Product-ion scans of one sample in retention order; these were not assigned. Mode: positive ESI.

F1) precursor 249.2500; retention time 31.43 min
132.1260/1.00|118.1243/0.27|231.1785/0.09|207.2182/0.03|203.1658/0.02|189.1158/0.02|191.1830/0.01

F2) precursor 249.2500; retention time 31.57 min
132.1456/1.00|118.0959/0.28|231.1478/0.12|203.1942/0.02|189.0933/0.02|207.0826/0.02|221.2638/0.01|191.2191/0.01|213.2089/0.01|193.1429/0.01

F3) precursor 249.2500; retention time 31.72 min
132.1484/1.00|118.1264/0.28|231.1677/0.11|189.1364/0.03|203.2275/0.02|221.2419/0.02|207.0716/0.01|161.1820/0.01|213.0994/0.01|191.1311/0.01|232.2083/0.01

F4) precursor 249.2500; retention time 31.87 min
132.1162/1.00|118.1290/0.29|231.2279/0.12|189.1305/0.02|191.1376/0.02|232.1663/0.01|213.2068/0.01|221.2436/0.01|207.1010/0.01|203.2579/0.01

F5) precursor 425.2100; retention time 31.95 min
365.1861/1.00|407.3072/0.74|408.3368/0.30|295.1946/0.18|367.2074/0.16|379.2961/0.14|406.4886/0.12|366.2751/0.12|389.3770/0.11|381.2436/0.11|351.2441/0.11|237.1633/0.11|267.2209/0.10|383.2978/0.10

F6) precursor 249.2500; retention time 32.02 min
132.1058/1.00|118.1121/0.27|231.1211/0.12|189.1170/0.03|203.0782/0.02|207.2124/0.01|191.0343/0.01|232.0718/0.01|221.2610/0.01|205.2303/0.01|213.2009/0.01

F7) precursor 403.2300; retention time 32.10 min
283.2521/1.00|329.1645/0.36|284.2753/0.33|385.3249/0.21|343.1634/0.07|384.3763/0.06|386.3030/0.06|361.1974/0.04|345.1211/0.04|367.2630/0.03|273.2128/0.03|357.3947/0.02|313.2568/0.02|359.2326/0.02

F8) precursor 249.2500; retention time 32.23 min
132.1466/1.00|118.1345/0.28|231.2510/0.13|189.1953/0.03|207.1732/0.03|203.2025/0.02|193.0884/0.01|205.1662/0.01|232.0999/0.01

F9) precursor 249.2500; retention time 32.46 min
132.1245/1.00|118.1544/0.29|231.1588/0.11|189.1971/0.02|207.1668/0.02|203.2114/0.01|205.1309/0.01|191.1711/0.01|232.2043/0.01

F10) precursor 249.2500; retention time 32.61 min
132.1155/1.00|231.1582/0.12|189.1184/0.03|191.1838/0.02|221.1595/0.02|161.0888/0.02|203.2264/0.01|207.0664/0.01|232.0827/0.01|205.1955/0.01

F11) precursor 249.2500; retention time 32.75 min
132.0848/1.00|118.1024/0.28|231.1420/0.11|207.2134/0.03|203.1291/0.02|189.0711/0.02|221.0930/0.02|191.1568/0.02|232.1575/0.02|213.2313/0.01|123.0386/0.01|161.1758/0.01

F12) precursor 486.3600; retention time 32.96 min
283.2615/1.00|311.9598/0.46|137.0578/0.46|203.0302/0.45|433.9588/0.44|432.8039/0.42|265.1406/0.41|164.8978/0.41|195.8429/0.37|393.8773/0.37|208.2135/0.37|250.8944/0.33

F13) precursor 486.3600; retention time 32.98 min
399.1909/1.00|468.4206/0.63|469.2801/0.55|426.3951/0.14|401.1683/0.14|428.2606/0.13|451.3835/0.12|399.9419/0.11|450.3943/0.10|467.5219/0.06|425.5226/0.06|427.3982/0.06|337.2465/0.05|297.1666/0.05

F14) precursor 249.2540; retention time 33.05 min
132.1259/1.00|118.1431/0.32|231.1483/0.11|203.1781/0.02|191.1400/0.02|189.1858/0.02|207.1031/0.02|205.1368/0.01|213.2180/0.01

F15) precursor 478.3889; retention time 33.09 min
478.3822/1.00|461.3029/0.40|460.4254/0.28|418.2456/0.14|419.2051/0.14|443.2452/0.10|459.6568/0.10|420.2188/0.09|421.2856/0.08|393.2672/0.07|435.2017/0.06|417.2402/0.05|391.3119/0.05|442.2888/0.05

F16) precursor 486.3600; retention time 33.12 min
283.2631/1.00|343.1344/0.98|106.0497/0.94|310.1562/0.74|351.1862/0.65|101.0598/0.62|354.1948/0.62|406.1955/0.61|328.7336/0.61|265.1402/0.61|107.9244/0.57|394.1457/0.56|193.9621/0.55|347.0703/0.54

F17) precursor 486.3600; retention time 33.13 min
399.2788/1.00|468.3008/0.53|469.2777/0.51|426.1478/0.17|401.2323/0.13|451.2950/0.10|428.1685/0.08|440.8991/0.06|427.3094/0.06|444.3048/0.05|354.2872/0.05|398.4055/0.05|368.0150/0.05|355.2588/0.04

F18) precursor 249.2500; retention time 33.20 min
132.1198/1.00|118.1206/0.27|231.1412/0.12|189.0908/0.02|207.1358/0.02|203.1563/0.02|221.0978/0.01|191.1648/0.01|232.0622/0.01|213.2551/0.01|204.9459/0.01|161.1962/0.01

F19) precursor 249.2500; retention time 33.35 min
132.1444/1.00|118.1226/0.25|231.1898/0.11|189.0755/0.02|207.1420/0.02|203.2208/0.02|232.2044/0.01|213.1486/0.01|161.1844/0.01

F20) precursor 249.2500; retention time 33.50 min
132.1280/1.00|118.1253/0.26|231.1369/0.12|203.2076/0.03|189.0544/0.03|207.1841/0.02|221.2191/0.01|213.1537/0.01|205.1335/0.01|191.1933/0.01|232.0398/0.01|193.1387/0.01

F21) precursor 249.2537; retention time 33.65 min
132.1401/1.00|118.1300/0.28|231.1653/0.10|189.1802/0.02|203.2177/0.02|207.1557/0.02|221.1509/0.01|232.0748/0.01|205.1035/0.01|191.1036/0.01

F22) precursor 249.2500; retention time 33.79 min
132.1333/1.00|118.1189/0.26|231.1305/0.11|207.0968/0.02|189.1627/0.02|203.1953/0.02|221.1972/0.02|160.9998/0.01|213.1689/0.01

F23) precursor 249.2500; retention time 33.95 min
132.1009/1.00|118.1396/0.27|231.1509/0.11|207.0932/0.02|189.0926/0.02|221.1098/0.02|203.2188/0.01|205.1465/0.01|132.8562/0.01|191.1091/0.01|213.1606/0.01

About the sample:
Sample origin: Homo sapiens
Acquired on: LTQ Velos ETD
Material: blood plasma
Method: LC-MS/MS lipidomics, positive mode
Data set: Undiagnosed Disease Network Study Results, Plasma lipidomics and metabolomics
